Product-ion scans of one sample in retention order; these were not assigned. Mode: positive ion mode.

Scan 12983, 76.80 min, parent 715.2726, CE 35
very strong (50-100%): [697.2554]
strong (15-50%): [309.0656 / 525.1013 / 566.9926 / 641.4761 / 601.5939 / 315.1299 / 367.2158 / 611.2498 / 378.2617 / 585.1963 / 485.6561 / 482.0822 / 483.3346 / 300.9741 / 319.3333 / 341.1133 / 429.3845]

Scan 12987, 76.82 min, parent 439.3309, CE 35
very strong (50-100%): [221.1088 / 220.1448 / 299.2306 / 422.3831]
strong (15-50%): [323.0651 / 365.8268 / 192.1456 / 423.4807 / 408.2904]
medium (4-15%): [382.0944 / 276.0732 / 231.2661 / 351.3251 / 338.2985 / 296.1577 / 328.0671 / 409.2375 / 346.8466]

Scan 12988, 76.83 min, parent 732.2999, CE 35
very strong (50-100%): [714.3373 / 658.2873]
strong (15-50%): [570.6617 / 525.5803 / 585.4713 / 334.2632 / 597.3912 / 713.1829 / 527.2003 / 427.1160 / 490.8206 / 697.4368 / 686.0807]
medium (4-15%): [671.2805 / 578.4003 / 416.4327 / 457.2306 / 241.0986]

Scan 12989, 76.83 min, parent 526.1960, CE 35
very strong (50-100%): [304.1081 / 508.2279]
strong (15-50%): [307.1005 / 466.1151 / 438.4072 / 268.9154 / 522.5545 / 440.1410 / 363.2256 / 516.4127 / 394.2909 / 452.1350 / 399.3635 / 462.8497 / 280.1265 / 265.1140 / 267.1656 / 342.0986]

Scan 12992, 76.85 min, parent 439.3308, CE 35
very strong (50-100%): [422.2950 / 299.2887 / 221.1670 / 220.2534]
strong (15-50%): [404.1849]
medium (4-15%): [310.2556 / 170.0242 / 236.2180 / 357.2665 / 423.3598 / 294.1497 / 351.9393 / 167.0666 / 215.9023 / 338.0894 / 193.0577 / 316.3146 / 354.0593]

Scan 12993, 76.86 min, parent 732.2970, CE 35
very strong (50-100%): [714.0810]
strong (15-50%): [623.2244 / 672.2868 / 695.9391 / 631.1719 / 660.7847 / 485.3615 / 599.6849 / 597.2801 / 685.7881 / 468.6677 / 660.0339 / 427.8137 / 424.4392]
medium (4-15%): [413.0977 / 722.7103 / 673.5943 / 581.3315]

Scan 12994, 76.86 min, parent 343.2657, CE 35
very strong (50-100%): [325.1730]
weak (0-4%): [307.2709]

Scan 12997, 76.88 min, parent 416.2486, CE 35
very strong (50-100%): [380.8103]
medium (4-15%): [399.1064 / 309.2022 / 397.6986]
weak (0-4%): [379.7448 / 338.9890]

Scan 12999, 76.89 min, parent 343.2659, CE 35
very strong (50-100%): [325.2876]
medium (4-15%): [314.3816]
weak (0-4%): [307.2560]

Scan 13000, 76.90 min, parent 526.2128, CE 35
very strong (50-100%): [508.5062 / 466.3062 / 336.9418]
strong (15-50%): [304.2019 / 396.4272 / 350.3080 / 404.9659 / 338.1345 / 327.0783 / 271.1534 / 442.2166 / 406.3648 / 482.0306 / 293.0864 / 417.2999 / 452.5202 / 268.2047 / 264.0740]

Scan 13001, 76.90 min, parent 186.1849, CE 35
very strong (50-100%): [116.0235]
medium (4-15%): [87.9581 / 144.0407 / 71.0162]
weak (0-4%): [73.9883]

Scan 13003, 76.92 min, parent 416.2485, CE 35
very strong (50-100%): [381.0743]
strong (15-50%): [380.2740 / 398.2141]
medium (4-15%): [398.9736 / 309.0317 / 338.8362]
weak (0-4%): [396.9957 / 251.1025]

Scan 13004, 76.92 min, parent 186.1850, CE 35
very strong (50-100%): [115.9679]
medium (4-15%): [88.0404 / 144.0248]
weak (0-4%): [70.9265]

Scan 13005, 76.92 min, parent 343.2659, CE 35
very strong (50-100%): [325.1678]
medium (4-15%): [314.3372]
weak (0-4%): [307.1351]

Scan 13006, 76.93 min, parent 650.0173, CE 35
very strong (50-100%): [271.0635 / 631.3839]
strong (15-50%): [589.3875 / 632.5140 / 604.3965 / 603.1364 / 571.4036 / 621.2380 / 399.2518]
medium (4-15%): [476.0211 / 561.2973 / 575.1911 / 329.2747 / 613.4775 / 451.6929 / 283.2484 / 517.1978 / 450.2061]

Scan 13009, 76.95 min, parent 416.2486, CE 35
very strong (50-100%): [381.0970]
strong (15-50%): [380.4299 / 398.7150]
medium (4-15%): [398.0246 / 397.0977 / 309.0494]
weak (0-4%): [251.0305]

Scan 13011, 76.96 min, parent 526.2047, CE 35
very strong (50-100%): [508.2366 / 465.7001 / 509.3181 / 480.2295]
strong (15-50%): [481.3336 / 498.2293 / 440.2420 / 240.1779 / 467.3850 / 402.0951 / 321.3853 / 349.0651 / 496.3558 / 375.2357 / 462.9778 / 494.0825 / 451.0491 / 489.5422]

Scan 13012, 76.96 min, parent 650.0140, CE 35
very strong (50-100%): [631.9279 / 630.9918 / 271.0307]
strong (15-50%): [561.4461 / 589.5676 / 603.5887 / 396.9081 / 361.3464 / 605.8898 / 387.0281 / 266.1414 / 456.5408 / 479.3774 / 239.2031 / 441.0235 / 367.3192 / 286.1319 / 573.3245]

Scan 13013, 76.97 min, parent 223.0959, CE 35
very strong (50-100%): [177.0608]
medium (4-15%): [206.9636 / 123.0436 / 152.0647 / 124.0310 / 205.0871]
weak (0-4%): [121.9095]

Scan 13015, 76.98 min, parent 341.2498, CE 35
very strong (50-100%): [323.2543]
medium (4-15%): [247.2670]
weak (0-4%): [120.9543]

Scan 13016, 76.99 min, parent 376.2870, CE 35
very strong (50-100%): [358.8490 / 340.9822]
strong (15-50%): [255.2004 / 313.3339 / 169.1101 / 130.8634 / 211.2234]
medium (4-15%): [318.3196 / 312.2207 / 195.2182 / 287.1671 / 150.9973 / 349.1382 / 288.2440 / 284.1473 / 177.1950 / 367.1645 / 264.2737]

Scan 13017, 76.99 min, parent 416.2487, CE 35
very strong (50-100%): [382.0490]
strong (15-50%): [399.4149 / 381.0965 / 329.1229]
medium (4-15%): [400.2704 / 162.9798 / 340.3711 / 358.7607 / 201.0784 / 310.0840 / 291.2870 / 309.3465 / 174.9986 / 138.9199 / 211.2610 / 407.8680 / 338.1910 / 343.2342]

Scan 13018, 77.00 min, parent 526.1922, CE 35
very strong (50-100%): [508.0820 / 509.1630 / 490.5027]
strong (15-50%): [437.1943 / 495.5988 / 468.2569 / 396.2291 / 459.0355 / 480.7277 / 284.3280]
medium (4-15%): [467.4803 / 361.1742 / 175.2060 / 212.2475 / 473.2167 / 498.6628 / 318.9286 / 325.3932]

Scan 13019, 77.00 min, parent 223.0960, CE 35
very strong (50-100%): [177.0457]
strong (15-50%): [207.0588]
medium (4-15%): [205.0983 / 122.9693 / 152.0121 / 195.0991 / 124.0223 / 122.0358 / 153.0777]
weak (0-4%): [164.8876 / 191.1074]

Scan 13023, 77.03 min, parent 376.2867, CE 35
very strong (50-100%): [358.1664 / 255.2302 / 287.1936]
strong (15-50%): [359.0385 / 340.6606 / 341.3742 / 178.9753 / 232.0796]
medium (4-15%): [312.0591 / 374.0912 / 224.0612 / 285.2577 / 345.2882 / 344.1709 / 331.3311 / 266.9928 / 327.1448 / 312.9063]

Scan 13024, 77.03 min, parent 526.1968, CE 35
very strong (50-100%): [509.2978 / 508.4003 / 396.1528 / 507.4794 / 438.1209]
strong (15-50%): [464.6622 / 463.3401 / 312.3548 / 347.7305 / 452.6577 / 261.1661 / 361.2719 / 444.7292 / 221.2657 / 336.3221 / 392.1939 / 480.4045 / 285.1564]

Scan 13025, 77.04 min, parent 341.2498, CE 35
very strong (50-100%): [323.2271]
medium (4-15%): [247.2383 / 135.0218]
weak (0-4%): [121.0484 / 305.3097]

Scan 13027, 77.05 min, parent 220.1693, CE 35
very strong (50-100%): [121.9942]
strong (15-50%): [104.9221]

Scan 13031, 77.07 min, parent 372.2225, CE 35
very strong (50-100%): [283.3136]
strong (15-50%): [354.3435 / 355.1328]
medium (4-15%): [326.7093 / 341.4076]
weak (0-4%): [312.3103 / 325.8660 / 337.0647 / 305.0945 / 253.0692]

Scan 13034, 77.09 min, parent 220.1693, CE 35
very strong (50-100%): [121.9564]
strong (15-50%): [105.0019]

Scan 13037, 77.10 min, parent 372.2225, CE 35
very strong (50-100%): [354.3453 / 282.7752]
strong (15-50%): [355.1755 / 311.9161]
medium (4-15%): [341.0348 / 353.3189 / 267.2737 / 310.1400 / 324.2004 / 118.0331 / 325.3753 / 186.2323 / 178.0371]
weak (0-4%): [313.3758 / 356.1024 / 203.9521 / 212.1833]

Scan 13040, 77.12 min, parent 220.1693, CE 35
very strong (50-100%): [121.9367]
strong (15-50%): [104.8996]

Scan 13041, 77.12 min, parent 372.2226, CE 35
very strong (50-100%): [283.2709 / 354.2375]
medium (4-15%): [355.1727 / 326.2555 / 312.2161 / 337.2341]
weak (0-4%): [314.3058 / 268.3096]

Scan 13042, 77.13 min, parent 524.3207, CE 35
very strong (50-100%): [506.2687 / 489.3113]
strong (15-50%): [464.7822 / 467.4711 / 424.4871 / 507.2193 / 420.4594]
medium (4-15%): [304.1258 / 176.9867 / 310.1033 / 496.3169 / 475.6804 / 478.0037 / 466.4249 / 432.7543 / 223.9292 / 328.8066 / 252.1623]

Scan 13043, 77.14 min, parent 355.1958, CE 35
very strong (50-100%): [337.2538]
strong (15-50%): [313.1282 / 314.1381 / 327.3276]
medium (4-15%): [267.0573 / 331.1288 / 309.2567 / 294.9019 / 332.0857 / 239.1161 / 319.1505 / 279.3154 / 215.2020]
weak (0-4%): [297.0469 / 330.2645 / 197.1561]

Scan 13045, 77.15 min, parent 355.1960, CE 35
very strong (50-100%): [337.2683]
strong (15-50%): [326.3451 / 313.3165 / 327.3589 / 314.3056 / 336.2058]
medium (4-15%): [330.8565 / 331.9860 / 309.1310 / 137.1809 / 253.2174]
weak (0-4%): [273.2069 / 157.0025 / 254.8894 / 338.3112 / 212.9634]

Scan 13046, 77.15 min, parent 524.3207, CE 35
very strong (50-100%): [506.3173 / 515.8168 / 489.2436 / 507.1711]
strong (15-50%): [502.8651 / 478.3697 / 393.8732 / 308.8522 / 464.5110 / 442.8574 / 299.3118 / 466.3632 / 310.3479 / 237.8047 / 465.1446 / 374.4236 / 329.2621 / 463.2919]

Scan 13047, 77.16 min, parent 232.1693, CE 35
very strong (50-100%): [121.9338 / 104.9204]
strong (15-50%): [147.9870]
weak (0-4%): [128.0858]

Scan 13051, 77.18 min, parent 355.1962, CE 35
very strong (50-100%): [337.1600]
strong (15-50%): [313.0979 / 314.0927]
medium (4-15%): [330.9203 / 338.2656 / 267.1823]
weak (0-4%): [323.3204]

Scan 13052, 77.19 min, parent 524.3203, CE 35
very strong (50-100%): [466.3807 / 489.2173 / 465.1678]
strong (15-50%): [299.3152 / 480.4247 / 464.5028 / 349.9825 / 204.8476 / 457.3195 / 477.2708 / 271.8792 / 507.1152 / 354.2391 / 260.7830 / 467.4331 / 357.2989 / 349.2672 / 216.8611]

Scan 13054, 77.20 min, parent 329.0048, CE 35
very strong (50-100%): [252.9058 / 250.9263 / 310.2260]
strong (15-50%): [174.8965]
medium (4-15%): [311.1833 / 269.1912 / 176.8711]
weak (0-4%): [287.2862 / 270.2397]

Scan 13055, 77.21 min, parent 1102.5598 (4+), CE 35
very strong (50-100%): [1069.4371 / 1413.9501 / 1065.1331 / 1268.0964 / 1357.2352 / 1376.6359]
strong (15-50%): [1370.5452 / 1808.3168 / 1487.2733 / 1528.3932 / 1017.2932 / 1425.0392 / 704.1807 / 1851.8864 / 1306.4187 / 1033.8645 / 1251.1664 / 1177.6365]

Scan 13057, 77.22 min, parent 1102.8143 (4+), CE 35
very strong (50-100%): [1376.5625 / 1425.7190 / 1375.9139 / 1064.7113 / 1593.6127 / 1734.5499 / 1027.9994]
strong (15-50%): [659.3986 / 1068.9393 / 1300.4519 / 1628.9569 / 1312.0670 / 1327.5253 / 1200.5493 / 830.1862 / 1370.3192 / 1851.8846 / 1585.3114]

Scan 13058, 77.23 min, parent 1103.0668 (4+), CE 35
very strong (50-100%): [1376.4965 / 1069.2780]
strong (15-50%): [1028.0713 / 1327.3723 / 1370.7711 / 1425.6107 / 1357.2421 / 1268.1667 / 1177.8044 / 1405.4406 / 1628.6489 / 1064.8757 / 1599.8872 / 1306.6532 / 1593.2511 / 1067.2295 / 1366.1040 / 1808.7908]

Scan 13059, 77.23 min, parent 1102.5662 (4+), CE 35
very strong (50-100%): [1376.2867 / 1150.7571 / 1028.4377 / 1300.5409]
strong (15-50%): [856.7822 / 1034.4774 / 846.5541 / 1229.1033 / 1069.1497 / 1536.4100 / 1620.1443 / 1070.8230 / 730.4574 / 1055.6113 / 1471.0822]
medium (4-15%): [954.8406 / 1084.1428 / 1058.8040]

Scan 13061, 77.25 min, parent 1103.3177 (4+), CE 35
very strong (50-100%): [1065.1945 / 1069.6489]
strong (15-50%): [1376.5345 / 1425.6316 / 1991.3815 / 1312.4912 / 1178.0339 / 1268.4286 / 1735.2054]
medium (4-15%): [1426.2943 / 1120.9570 / 1028.2192 / 1328.2003 / 1151.4744 / 938.3691 / 1809.1962 / 1499.5548 / 1808.4270]

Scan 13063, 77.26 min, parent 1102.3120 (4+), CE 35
very strong (50-100%): [1028.1230]
strong (15-50%): [1851.2772 / 1229.0112 / 1808.1693 / 1376.2566 / 1069.4717 / 1065.0317 / 1021.3298 / 1267.8696 / 1370.3137 / 1340.5406 / 1851.9514 / 1628.4935 / 1919.5544 / 1357.3890 / 1487.1703]
medium (4-15%): [1371.2458 / 1273.5627]

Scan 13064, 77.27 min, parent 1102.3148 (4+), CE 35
very strong (50-100%): [1064.6620 / 1376.4579 / 1735.1190 / 1177.5496 / 1069.5215 / 1068.8333 / 1028.3138 / 1268.2915 / 1306.2969 / 1370.7029]
strong (15-50%): [1150.9968 / 1178.2112 / 1828.3967 / 1067.1238 / 1498.9767 / 1356.7625 / 1032.5321 / 1425.4435]

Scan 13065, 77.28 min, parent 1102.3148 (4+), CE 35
very strong (50-100%): [1205.4962 / 1191.5594]
strong (15-50%): [1065.9009 / 595.6725 / 1376.0468 / 383.1187 / 1012.4229 / 603.1496 / 922.6473 / 801.9871 / 955.5181 / 1058.3168]

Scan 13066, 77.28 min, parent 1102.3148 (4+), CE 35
very strong (50-100%): [1065.2378 / 1376.6610 / 1425.7572 / 1178.0959 / 1370.9240 / 1069.8774]
strong (15-50%): [1734.9319 / 1268.2764 / 1413.5170 / 1229.1711 / 1735.6840 / 1678.5759 / 1069.0215 / 1594.1154 / 1537.3093 / 1033.0066 / 1028.4847 / 1312.3198]

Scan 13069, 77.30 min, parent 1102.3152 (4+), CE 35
very strong (50-100%): [1376.2924 / 1425.3562]
strong (15-50%): [1312.1864 / 1229.4397 / 1498.6395 / 1032.4358 / 1306.2565 / 1413.6903 / 1678.3304 / 1150.8843 / 1383.8615 / 1064.6160 / 1419.6610 / 958.6725 / 1210.6722 / 940.4991 / 1069.4718 / 1487.5463]

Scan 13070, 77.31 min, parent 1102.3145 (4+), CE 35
very strong (50-100%): [1069.0134 / 1357.4543]
strong (15-50%): [1487.3580 / 1083.1631 / 1678.3611 / 1413.7051 / 1084.2089 / 1205.8813 / 939.9410 / 1414.4492 / 940.8994 / 744.3319 / 1267.6487]
medium (4-15%): [686.6450]

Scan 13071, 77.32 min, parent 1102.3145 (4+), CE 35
very strong (50-100%): [1065.2578 / 1069.3813 / 1376.5348]
strong (15-50%): [1425.8488 / 1370.9000 / 1808.9633 / 1205.9933 / 1735.0970 / 1991.1344 / 1487.8363 / 1328.0293 / 1828.4576 / 1413.8898 / 1377.3651 / 1032.7097 / 1177.6602 / 1593.8611 / 1150.8940]

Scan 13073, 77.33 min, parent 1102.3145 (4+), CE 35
very strong (50-100%): [1069.6733 / 1065.4004 / 1376.7731 / 1028.4171]
strong (15-50%): [1370.9974 / 1377.4872 / 1735.4309 / 1425.7471 / 1021.1968 / 1033.0123 / 1177.9186 / 1235.5575 / 1357.3734 / 1178.6437 / 1119.7135 / 1200.5500 / 1268.6638 / 1300.7148]

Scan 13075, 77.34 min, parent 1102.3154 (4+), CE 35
very strong (50-100%): [1414.5077 / 939.3756 / 1047.8566]
strong (15-50%): [565.1768 / 853.4753 / 813.5659 / 1055.6416 / 1395.2323 / 1163.5669 / 934.0769]

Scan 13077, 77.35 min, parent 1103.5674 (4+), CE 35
very strong (50-100%): [1376.8510 / 1069.6367 / 1065.2141]
strong (15-50%): [1028.5803 / 1414.1857 / 1032.9683 / 1735.6569 / 1358.1259 / 1425.9396 / 1371.3381 / 1405.2789 / 1808.9163 / 1300.7649 / 1177.5428 / 1377.5928 / 1200.4690 / 1852.4725 / 1405.9539]

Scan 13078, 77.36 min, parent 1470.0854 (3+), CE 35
very strong (50-100%): [1425.0538]
strong (15-50%): [1734.5690 / 1419.1935 / 1990.2937 / 1593.0717 / 1413.5349 / 1808.3431 / 1909.2474]
medium (4-15%): [1678.1656 / 1851.8381 / 1327.1377 / 572.0065 / 1366.9293 / 1233.2572 / 1410.3755 / 1291.5004 / 1409.7310 / 1356.9551]

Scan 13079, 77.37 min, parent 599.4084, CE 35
very strong (50-100%): [221.0826]
strong (15-50%): [581.4401 / 507.4146 / 391.3672 / 427.3898]
medium (4-15%): [203.0848 / 299.1740 / 247.2280 / 419.3261 / 563.3228 / 207.1773 / 211.1624 / 311.2447 / 209.2028 / 373.3173 / 543.3658 / 365.3225 / 181.1590]

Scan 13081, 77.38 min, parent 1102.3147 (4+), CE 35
very strong (50-100%): [770.9094 / 1042.5103]
strong (15-50%): [687.5350 / 1083.4526 / 730.2850 / 1084.6917 / 940.1699 / 533.5347 / 921.6349]

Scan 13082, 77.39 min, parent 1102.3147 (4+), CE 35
very strong (50-100%): [1069.7256 / 1376.8994 / 1065.2056]
strong (15-50%): [1420.0209 / 1177.9672 / 1414.3241 / 1268.6370 / 1425.8004 / 1357.6390 / 1032.9926 / 1593.5431 / 1679.2001 / 1235.6697 / 1065.9939 / 1060.8202 / 1206.3092 / 1991.3904 / 1537.7335]

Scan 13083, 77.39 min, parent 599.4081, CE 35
very strong (50-100%): [221.1268]
strong (15-50%): [581.3580 / 507.2943 / 391.2210 / 427.3639 / 419.3117]
medium (4-15%): [299.1611 / 247.2360 / 203.1703 / 373.2714 / 563.4338 / 207.0344 / 543.3769 / 365.4437 / 211.1129 / 209.1023 / 181.1406 / 441.5054]

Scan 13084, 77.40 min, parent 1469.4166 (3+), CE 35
very strong (50-100%): [1990.3967 / 1808.1608]
strong (15-50%): [1376.3287 / 1678.1302 / 1734.9766 / 1413.6504 / 1425.5419 / 1734.3253 / 937.8365 / 938.6143 / 1361.0071 / 902.3030 / 624.2380 / 1563.0242]
medium (4-15%): [1299.9995 / 1487.3256 / 1666.2299 / 1378.2075]

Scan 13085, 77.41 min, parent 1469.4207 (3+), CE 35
very strong (50-100%): [1425.5177]
strong (15-50%): [1734.8721 / 1376.3844 / 1990.8015 / 1628.6932 / 1852.0515 / 1808.1259]
medium (4-15%): [1426.8730 / 1678.0226 / 1593.5294 / 1678.6324 / 1414.0110 / 1370.3040 / 1379.5706 / 1808.7682 / 1419.5554 / 1580.7487 / 1327.2816]

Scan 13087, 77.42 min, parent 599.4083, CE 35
very strong (50-100%): [221.0434 / 581.4243]
strong (15-50%): [391.3124 / 507.3909 / 427.3647 / 419.3699]
medium (4-15%): [299.1381 / 203.1580 / 247.1632 / 453.2927 / 365.3096 / 181.1357 / 207.1079 / 543.3732 / 563.5090 / 441.3940 / 373.2877 / 525.2989]

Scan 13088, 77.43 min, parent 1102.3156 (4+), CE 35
very strong (50-100%): [1035.4557 / 865.3757 / 1084.6401]
strong (15-50%): [922.6270 / 1083.3948]

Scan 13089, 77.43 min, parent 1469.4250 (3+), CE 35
very strong (50-100%): [1425.3568]
strong (15-50%): [1677.9600 / 1990.3839 / 1413.3776 / 1311.9213]
medium (4-15%): [1808.2415 / 1981.6526 / 1734.6140 / 1366.7549 / 1426.4330 / 1580.5684 / 1150.4535 / 1593.2473 / 1842.9207 / 1851.8860 / 1376.3354 / 1998.5173 / 754.1058]

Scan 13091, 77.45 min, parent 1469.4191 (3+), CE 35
very strong (50-100%): [919.0481 / 1413.5847 / 1734.5402 / 888.9250 / 1678.1158]

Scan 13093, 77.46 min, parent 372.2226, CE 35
very strong (50-100%): [283.2523 / 354.4253]
medium (4-15%): [355.2856 / 353.4128 / 312.1091 / 294.3634 / 351.2329 / 186.9151 / 223.1797 / 363.2312 / 310.3374 / 125.0882]
weak (0-4%): [267.8981 / 295.2261 / 341.3243]

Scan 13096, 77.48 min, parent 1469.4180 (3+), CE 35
very strong (50-100%): [1425.4980 / 1413.7598]
strong (15-50%): [1376.1930 / 1593.3571 / 1808.1799 / 1990.8385 / 1808.8446 / 1851.9391 / 1419.4445 / 1734.6055 / 1424.7999 / 1735.2416 / 1678.2999 / 1426.3444]
medium (4-15%): [1629.0056 / 1580.6305 / 1366.3237 / 659.3301]

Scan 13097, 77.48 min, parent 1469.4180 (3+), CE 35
very strong (50-100%): [1431.4232 / 487.5118 / 1734.6195 / 1270.0859]
strong (15-50%): [1273.6447 / 1496.8849]

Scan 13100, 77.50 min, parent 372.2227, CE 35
very strong (50-100%): [354.2782]
strong (15-50%): [355.1388]
medium (4-15%): [312.7322 / 326.1776 / 327.0103]
weak (0-4%): [243.2970 / 295.0326 / 336.0582 / 331.0565]

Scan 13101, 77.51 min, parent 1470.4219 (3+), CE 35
very strong (50-100%): [1425.4050]
strong (15-50%): [1376.4065 / 1413.8240 / 1735.1782 / 1808.3309 / 1678.3446 / 1851.6144 / 1990.6705 / 1852.4364 / 1734.4496]
medium (4-15%): [1991.2841 / 1593.3027 / 1628.8130 / 1580.6979 / 1065.8236 / 1908.5692 / 1843.2040 / 1357.1704]

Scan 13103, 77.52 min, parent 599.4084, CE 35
very strong (50-100%): [221.0432 / 582.4121 / 222.0853]
strong (15-50%): [508.3790 / 392.3810 / 564.4881 / 428.4454 / 420.4105 / 391.3121]
medium (4-15%): [300.2283 / 299.0448 / 203.1886 / 507.6081 / 207.1201 / 427.4349 / 454.3932 / 211.0949 / 374.2564]

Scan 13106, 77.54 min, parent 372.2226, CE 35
very strong (50-100%): [354.2997 / 283.3358]
strong (15-50%): [355.2401 / 326.3450]
medium (4-15%): [309.2405 / 336.7998 / 323.1385 / 356.1586 / 327.2358 / 279.2270 / 362.8074 / 328.0065 / 217.1333 / 243.0902 / 311.8339 / 314.1761 / 340.7487]
weak (0-4%): [296.1877]

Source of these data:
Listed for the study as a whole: Petroselinum crispum, blank sample
Mass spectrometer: LTQ-FT (Thermo Fisher Scientific)
This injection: organism: Petroselinum crispum; cultivar: Paramount; treatment: greenhouse grown; tissue: shoot
Title: LC-MS analysis of parsley
